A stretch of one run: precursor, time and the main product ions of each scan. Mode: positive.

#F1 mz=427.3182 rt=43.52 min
427.3197 [100%]; 111.0441 [17%]; 217.1225 [17%]; 129.0550 [8%]; 185.1171 [8%]; 101.0591 [7%]; 167.1432 [7%]; 268.9139 [7%]; 283.1507 [6%]; 303.9611 [6%];
409.3360 [6%]; 189.0929 [6%]; 104.8563 [6%]; 361.1819 [5%]; 225.0902 [5%]; 99.0799 [5%]; 265.9835 [5%]

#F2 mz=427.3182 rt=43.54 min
269.2663 [100%]; 409.4316 [79%]; 287.2100 [32%]; 315.2592 [30%]; 185.1156 [21%]; 128.9702 [20%]; 371.3631 [13%]; 217.1807 [13%]; 353.3358 [11%]; 297.0544 [10%];
410.4175 [10%]; 408.4727 [10%]; 367.3298 [8%]; 381.4034 [8%]; 369.0457 [7%]; 203.2110 [7%]; 355.1242 [6%]; 399.3897 [6%]; 283.1958 [6%]; 111.0345 [5%];
255.1780 [4%]; 391.4294 [4%]; 398.7260 [4%]; 395.3336 [4%]; 189.2185 [4%]; 221.1963 [4%]; 259.2098 [4%]; 299.3495 [4%]; 323.1319 [4%]; 301.3485 [3%];
337.2064 [3%]; 402.1183 [3%]; 175.1000 [3%]

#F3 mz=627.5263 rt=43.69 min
340.2751 [100%]; 341.2884 [85%]; 339.2525 [53%]; 609.5775 [10%]; 269.3383 [6%]; 271.2280 [5%]; 571.3387 [4%]; 270.2345 [4%]; 583.3975 [4%]; 395.2676 [4%];
203.1377 [3%]; 144.9507 [3%]; 569.5227 [3%]

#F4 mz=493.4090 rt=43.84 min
448.4262 [100%]; 475.4881 [20%]; 437.4255 [9%]; 476.5043 [3%]

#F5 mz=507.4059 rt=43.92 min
489.5547 [100%]; 488.8312 [15%]; 447.4404 [13%]; 495.3769 [13%]; 419.4911 [10%]; 307.1370 [10%]; 132.0344 [8%]; 498.9996 [7%]; 433.4501 [6%]; 409.3238 [6%];
373.4028 [5%]; 463.4471 [5%]; 191.2416 [4%]; 356.3273 [4%]; 363.1675 [4%]; 224.9911 [4%]; 395.4238 [4%]; 451.5490 [4%]; 377.3469 [4%]; 394.3568 [3%];
475.5774 [3%]; 445.9229 [3%]; 449.4478 [3%]; 505.4912 [3%]

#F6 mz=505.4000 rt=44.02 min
487.4401 [100%]; 488.4228 [20%]; 445.3254 [14%]; 496.8212 [10%]; 431.4437 [7%]; 193.0378 [7%]; 235.1706 [6%]; 393.2791 [6%]; 207.0424 [6%]; 500.3122 [6%];
375.4362 [6%]; 463.4330 [6%]; 417.3456 [6%]; 446.7639 [5%]; 335.3922 [5%]; 486.5826 [5%]; 449.3102 [4%]; 428.2581 [4%]; 377.4554 [4%]; 469.4845 [4%];
295.3456 [4%]; 403.2617 [4%]; 179.2072 [4%]; 429.4862 [3%]; 389.3676 [3%]; 205.0918 [3%]; 271.0440 [3%]

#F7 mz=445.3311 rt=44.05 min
149.0233 [100%]; 389.2239 [68%]; 359.0291 [35%]; 341.0175 [34%]; 333.1650 [13%]; 177.0908 [12%]; 97.1012 [11%]; 427.3575 [10%]; 399.3258 [9%]; 123.1153 [8%];
268.0171 [7%]; 140.9305 [7%]; 99.9725 [7%]; 207.2600 [7%]; 121.0523 [6%]

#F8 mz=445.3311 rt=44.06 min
429.0857 [100%]; 139.0920 [81%]; 307.2814 [60%]; 289.2069 [57%]; 141.0790 [43%]; 287.1859 [40%]; 427.5034 [33%]; 389.3618 [25%]; 305.3570 [14%]; 99.0733 [10%];
83.0837 [9%]; 149.0697 [8%]; 437.5049 [5%]; 341.1692 [3%]; 373.4044 [3%]; 436.8326 [3%]

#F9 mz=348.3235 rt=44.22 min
331.3452 [100%]; 276.0985 [79%]; 241.2743 [71%]; 246.1125 [67%]; 289.1903 [62%]; 195.1870 [53%]; 286.2843 [33%]; 240.2049 [31%]; 315.3569 [31%]; 266.2686 [30%];
151.0581 [27%]; 181.1131 [24%]; 210.2431 [24%]; 203.1565 [22%]; 86.0238 [20%]; 219.1492 [16%]; 285.1239 [16%]; 176.0072 [16%]; 193.0356 [13%]; 182.1911 [13%];
137.0980 [9%]; 290.1145 [7%]

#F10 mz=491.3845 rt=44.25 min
473.4943 [100%]; 431.3687 [30%]; 446.4358 [27%]; 433.4403 [15%]; 482.9964 [10%]; 474.4698 [10%]; 445.4052 [8%]; 151.1614 [6%]; 461.5442 [6%]; 377.3876 [6%];
456.3818 [6%]; 405.3593 [5%]; 459.4650 [5%]; 319.3852 [5%]; 295.2252 [5%]; 361.2442 [4%]; 388.1111 [4%]; 207.1468 [4%]; 468.2137 [4%]; 375.4544 [4%];
285.2863 [4%]; 417.4761 [3%]; 427.4113 [3%]; 406.4087 [3%]; 483.9468 [3%]; 447.4359 [3%]; 263.1043 [3%]

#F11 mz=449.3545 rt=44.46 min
141.0772 [100%]; 309.1891 [91%]; 142.0678 [75%]; 308.2194 [72%]; 291.1405 [70%]; 290.1872 [56%]; 85.0447 [43%]; 431.4756 [42%]; 99.0121 [25%]; 289.1654 [25%];
307.2035 [20%]; 143.0912 [19%]; 86.0163 [18%]; 100.0993 [12%]; 391.4770 [9%]; 83.0456 [6%]; 166.9795 [6%]; 123.0932 [4%]; 150.0071 [4%]; 151.0166 [4%];
432.5045 [4%]

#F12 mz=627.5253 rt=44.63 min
340.3413 [100%]; 341.3373 [69%]; 339.3349 [45%]; 609.5712 [16%]; 270.3025 [10%]; 269.2102 [7%]; 611.5932 [6%]; 469.4822 [6%]; 571.6572 [5%]; 569.5152 [5%];
343.2848 [5%]; 568.6853 [5%]; 271.2870 [5%]; 395.3915 [5%]; 248.2296 [4%]; 610.6161 [4%]; 553.2883 [4%]; 157.1011 [4%]; 567.6630 [4%]; 204.2413 [3%];
342.3830 [3%]

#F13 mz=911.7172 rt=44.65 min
651.6477 [100%]; 369.3500 [13%]; 826.7675 [11%]; 893.7821 [7%]; 652.8671 [7%]; 894.6838 [4%]; 650.7572 [4%]; 387.4764 [3%]; 769.6960 [3%]; 867.3699 [3%];
339.3492 [3%]

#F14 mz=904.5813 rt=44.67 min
287.0101 [100%]; 886.8078 [13%]; 887.8927 [12%]; 623.3888 [12%]; 868.8488 [11%]; 641.7775 [9%]; 719.8443 [8%]; 592.3650 [8%]; 819.7626 [7%]; 458.4961 [6%];
717.6258 [6%]; 457.5414 [6%]; 625.4464 [5%]; 844.7739 [5%]; 818.3757 [5%]; 682.4547 [5%]; 748.9861 [4%]; 523.4610 [4%]; 846.6554 [4%]; 879.6706 [4%];
561.6920 [4%]; 441.2972 [3%]; 861.6353 [3%]; 470.6862 [3%]

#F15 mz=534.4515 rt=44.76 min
516.3035 [100%]; 517.4746 [66%]; 199.1012 [20%]; 499.3971 [14%]; 471.4982 [13%]; 474.3985 [12%]; 447.4950 [10%]; 439.3228 [10%]; 405.2164 [9%]; 523.4233 [9%];
477.3537 [9%]; 452.4254 [8%]; 498.4966 [8%]; 150.0187 [8%]; 450.4081 [7%]; 435.3710 [7%]; 394.4199 [7%]; 504.4043 [6%]; 283.1810 [6%]; 483.3183 [6%];
446.7497 [6%]; 458.4624 [6%]; 492.0153 [6%]; 470.4154 [5%]; 377.2667 [5%]; 227.1942 [5%]; 472.3382 [5%]; 335.3267 [5%]; 308.2913 [4%]; 505.4286 [4%];
195.0940 [4%]; 140.1068 [4%]; 433.7190 [4%]; 151.9179 [4%]; 322.2177 [4%]; 349.6723 [4%]

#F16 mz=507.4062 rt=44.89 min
490.5206 [100%]; 451.4505 [83%]; 447.4023 [78%]; 461.5527 [75%]; 462.5518 [56%]; 252.9567 [48%]; 421.8073 [44%]; 419.4534 [38%]; 243.0216 [37%]; 225.0009 [36%];
132.0919 [30%]; 465.7080 [28%]; 409.3424 [27%]; 395.2932 [26%]; 163.1073 [25%]; 251.1550 [24%]; 449.5117 [23%]; 309.3428 [23%]; 169.0074 [22%]; 353.3633 [20%];
384.3812 [20%]; 301.2968 [20%]; 477.3015 [20%]; 387.3540 [19%]; 151.1016 [19%]; 456.8679 [19%]; 488.4442 [19%]; 267.0885 [18%]; 472.4733 [18%]; 375.4387 [18%];
271.0560 [18%]; 303.2174 [17%]; 287.1687 [17%]; 352.3036 [15%]; 133.0563 [15%]; 240.9621 [15%]

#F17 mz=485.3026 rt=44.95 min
468.4395 [100%]; 467.4628 [98%]; 359.3604 [35%]; 466.5063 [27%]; 422.4561 [27%]; 438.5003 [23%]; 424.8115 [20%]; 239.2436 [20%]; 476.7238 [19%]; 201.0992 [18%];
425.4875 [18%]; 427.2997 [18%]; 449.4856 [18%]; 400.2532 [16%]; 373.3413 [16%]; 404.1285 [14%]; 437.4877 [14%]; 354.3887 [12%]; 219.1935 [12%]; 215.2270 [12%];
477.5226 [12%]; 475.8492 [11%]; 405.0408 [10%]; 330.3629 [10%]; 351.2926 [10%]; 401.1501 [10%]; 457.5581 [9%]; 363.4402 [9%]; 406.3238 [9%]; 257.2303 [9%];
469.9303 [9%]; 290.3197 [9%]; 383.3926 [9%]; 125.0611 [8%]; 312.3799 [8%]; 443.2418 [8%]

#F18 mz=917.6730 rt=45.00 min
470.3587 [100%]; 471.3598 [58%]; 469.3799 [52%]

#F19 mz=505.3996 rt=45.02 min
487.5940 [100%]; 488.5016 [30%]; 449.4787 [22%]; 497.3452 [12%]; 209.1840 [10%]; 463.1971 [9%]; 422.3110 [9%]; 185.1022 [9%]; 419.4634 [8%]; 461.3476 [8%];
486.4998 [7%]; 469.4124 [7%]; 459.7655 [6%]; 447.1819 [6%]; 123.1424 [6%]; 165.0498 [5%]; 476.1932 [5%]; 435.2750 [5%]; 458.6527 [5%]; 347.3772 [4%];
229.0434 [4%]; 427.4846 [4%]; 118.9590 [4%]; 291.3377 [3%]; 418.4185 [3%]; 286.2176 [3%]

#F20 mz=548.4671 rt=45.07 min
530.4402 [100%]; 531.5330 [58%]; 540.2773 [48%]; 493.2970 [23%]; 348.3334 [22%]; 237.2955 [21%]; 448.5369 [19%]; 489.3164 [19%]; 502.5692 [17%]; 488.4958 [17%];
490.6002 [16%]; 265.1921 [13%]; 537.8152 [12%]; 503.4091 [11%]; 474.4025 [11%]; 270.9949 [11%]; 408.3986 [10%]; 512.5277 [10%]; 513.6034 [10%]; 518.5685 [10%];
270.2497 [10%]; 349.3252 [9%]; 387.7873 [9%]; 505.2653 [8%]; 481.3509 [8%]; 347.4276 [7%]; 446.8657 [7%]; 177.0637 [7%]; 303.2971 [7%]; 192.1733 [6%];
219.2624 [6%]; 477.4662 [6%]; 411.3788 [6%]; 264.2379 [6%]; 404.2339 [6%]; 464.2758 [6%]

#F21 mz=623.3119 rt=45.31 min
606.1870 [100%]; 267.2712 [58%]; 322.0525 [29%]; 604.7311 [6%]; 606.8171 [4%]; 371.2977 [3%]

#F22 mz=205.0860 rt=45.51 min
187.9245 [100%]; 135.1156 [77%]; 159.1156 [64%]; 149.1344 [53%]; 129.0553 [44%]

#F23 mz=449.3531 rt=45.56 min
291.1177 [100%]; 290.1486 [93%]; 141.0455 [88%]; 142.0423 [73%]; 289.2099 [37%]; 309.1987 [37%]; 85.0355 [33%]; 308.1941 [31%]; 99.0204 [24%]; 143.0591 [18%];
86.0502 [16%]; 431.4055 [15%]; 100.0707 [14%]; 307.1790 [9%]; 150.0265 [5%]; 148.9259 [5%]; 391.4344 [4%]

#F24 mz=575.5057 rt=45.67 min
557.6295 [100%]; 339.4208 [52%]; 341.3816 [33%]; 265.2104 [29%]; 313.3748 [25%]; 558.6726 [20%]; 237.2646 [16%]; 515.6700 [15%]; 238.2694 [14%]; 491.4596 [14%];
264.3025 [13%]; 500.0983 [12%]; 517.3699 [11%]; 135.0906 [10%]; 295.1927 [9%]; 559.4875 [8%]; 235.2005 [8%]; 263.1366 [8%]; 219.2331 [8%]; 530.7382 [7%];
311.3647 [6%]; 267.2809 [6%]; 564.8843 [6%]; 516.4471 [6%]; 247.3049 [6%]; 133.0945 [6%]; 449.4670 [6%]; 345.3906 [6%]; 239.2237 [5%]; 374.6791 [5%];
531.7482 [5%]; 149.0948 [5%]; 411.3422 [5%]; 221.1155 [5%]; 406.2446 [5%]; 153.1170 [5%]

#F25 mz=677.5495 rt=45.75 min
184.0733 [100%]; 185.0768 [29%]; 186.0776 [12%]

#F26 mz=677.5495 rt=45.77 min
183.9713 [100%]; 184.9886 [47%]; 659.6522 [19%]; 186.0141 [17%]

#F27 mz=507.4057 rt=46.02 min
489.4844 [100%]; 490.4931 [18%]; 448.3957 [10%]; 447.2420 [10%]; 471.5371 [7%]; 462.4230 [7%]; 461.4950 [5%]; 477.2120 [5%]; 488.5448 [4%]; 132.1025 [4%];
433.3830 [4%]; 451.4154 [4%]; 271.0632 [3%]; 329.4005 [3%]

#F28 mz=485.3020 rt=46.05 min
467.4117 [100%]; 466.5555 [63%]; 468.4573 [25%]; 477.4155 [18%]; 425.4023 [16%]; 422.4539 [14%]; 233.1734 [12%]; 359.3172 [11%]; 442.6800 [11%]; 401.4374 [10%];
427.3943 [10%]; 180.1433 [10%]; 443.4320 [10%]; 414.4453 [8%]; 441.7515 [8%]; 455.4710 [8%]; 411.2288 [8%]; 271.3154 [8%]; 429.3394 [8%]; 450.4469 [8%];
341.3437 [7%]; 349.7841 [7%]; 191.2287 [7%]; 417.5049 [7%]; 397.3625 [6%]; 457.4978 [6%]; 421.4301 [6%]; 296.3616 [6%]; 223.1779 [6%]; 465.5567 [5%];
412.3297 [5%]; 289.2556 [5%]; 282.3360 [4%]; 202.1252 [4%]; 167.0470 [4%]; 286.1778 [4%]

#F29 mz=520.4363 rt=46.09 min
503.4688 [100%]; 502.4927 [64%]; 447.4642 [27%]; 512.4388 [9%]; 490.3949 [7%]; 435.2294 [7%]; 511.4246 [7%]; 362.2255 [5%]; 465.4884 [5%]; 459.6702 [5%];
239.1804 [4%]; 462.3105 [4%]; 264.2566 [4%]; 280.1734 [4%]; 296.2766 [4%]; 432.5309 [3%]; 416.9330 [3%]; 207.1483 [3%]; 200.1858 [3%]

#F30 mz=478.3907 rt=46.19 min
120.9954 [100%]; 102.9846 [22%]; 423.1720 [13%]; 367.1089 [13%]; 191.0729 [6%]; 478.3958 [4%]; 102.1275 [4%]

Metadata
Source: Homo sapiens
Acquired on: LTQ Orbitrap Velos
Preparation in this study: MPLEx chloroform/methanol extraction of cells; lipid (organic) phase dried and analysed by LC-MS/MS on an LTQ Orbitrap Velos, HSS T3 column, positive mode.
Material: primary lung fibroblasts
Treatment: mock infection (no virus)
Time: 0 h
Method: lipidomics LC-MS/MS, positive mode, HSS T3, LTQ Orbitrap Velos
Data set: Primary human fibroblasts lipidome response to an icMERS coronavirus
